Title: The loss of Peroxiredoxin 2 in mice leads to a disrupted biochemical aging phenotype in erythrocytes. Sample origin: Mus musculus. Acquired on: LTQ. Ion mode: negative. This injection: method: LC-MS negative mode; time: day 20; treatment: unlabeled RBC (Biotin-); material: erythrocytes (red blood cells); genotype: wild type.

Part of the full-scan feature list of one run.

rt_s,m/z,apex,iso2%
182,440.5,1.1e3,-
182,268.2,2.0e3,-
183,286.6,1.3e3,-
183,218.4,1.0e3,-
183,603.3,3.8e3,-
183,548.2,1.0e3,-
184,328.6,1.6e3,-
184,194.2,1.6e3,-
184,345.5,9.1e2,-
184,250.6,3.3e3,-
184,356.6,1.6e3,-
184,418.4,1.2e3,-
185,120.4,4.1e3,-
185,350.6,1.1e3,-
185,434.3,1.0e3,-
185,287.3,1.7e3,-
185,463.2,1.2e3,-
185,272.8,1.0e3,-
185,274.3,9.9e2,-
185,372.7,9.4e2,-
186,226.1,1.2e4,-
186,228.2,6.9e3,-
186,252.0,1.0e3,-
186,415.9,9.7e2,-
186,216.2,1.1e3,-
187,411.4,2.4e3,-
187,385.2,2.2e3,-
187,326.9,1.8e3,-
188,508.9,9.4e3,-
188,287.7,5.6e3,-
188,511.0,3.9e3,-
188,507.0,3.8e3,-
188,278.0,3.7e3,-
188,311.2,2.8e3,-
188,313.3,1.3e3,-
188,301.0,1.1e3,-
188,791.6,1.0e3,-
188,341.8,9.3e2,-
188,304.9,6.8e3,-
188,327.9,6.1e3,-
188,289.7,5.9e3,-
188,325.8,5.7e3,-
188,280.0,3.7e3,-
188,774.0,1.4e3,-
189,486.0,7.6e3,-
189,775.7,3.2e3,26
189,302.5,2.9e3,-
189,647.4,3.3e3,13
189,592.6,1.5e3,-
189,431.2,9.6e2,-
189,374.4,9.6e2,-
189,462.1,1.2e4,13
189,204.5,1.1e3,-
190,409.8,1.5e3,-
190,494.1,1.1e3,-
190,156.4,1.4e3,-
190,385.2,1.4e3,-
191,384.6,1.0e3,-
191,268.3,1.0e3,-
191,351.0,1.1e3,-
192,350.8,1.0e3,-
192,252.0,1.2e3,-
192,417.3,1.2e3,-
192,264.2,1.2e3,-
193,228.3,3.0e3,-
193,286.4,1.2e3,-
193,517.0,9.2e2,-
193,462.2,8.2e3,9
193,328.5,1.7e3,-
193,376.7,1.1e3,-
193,502.1,1.0e3,-
194,250.3,1.8e3,-
194,350.2,1.1e3,-
194,302.0,1.0e3,-
194,329.7,9.8e2,-
194,272.3,9.6e2,-
194,418.1,1.5e3,-
194,432.5,1.2e3,-
194,691.5,2.2e3,-
194,440.6,2.0e3,-
194,356.5,1.6e3,-
195,385.2,1.7e3,-
195,303.1,1.5e3,-
195,273.0,1.2e3,-
195,401.0,1.1e3,-
195,460.5,1.0e3,-
195,590.2,9.8e2,-
195,393.9,1.1e3,-
195,258.3,1.1e3,-
195,352.4,9.8e2,-
195,298.3,9.6e2,-
196,264.3,1.3e3,-
196,482.6,1.1e3,-
196,373.4,1.0e3,-
196,197.1,4.5e3,-
196,120.4,4.1e3,-
196,440.2,2.0e3,-
196,193.1,1.4e3,-
196,259.1,1.4e3,-
196,462.5,1.1e3,-
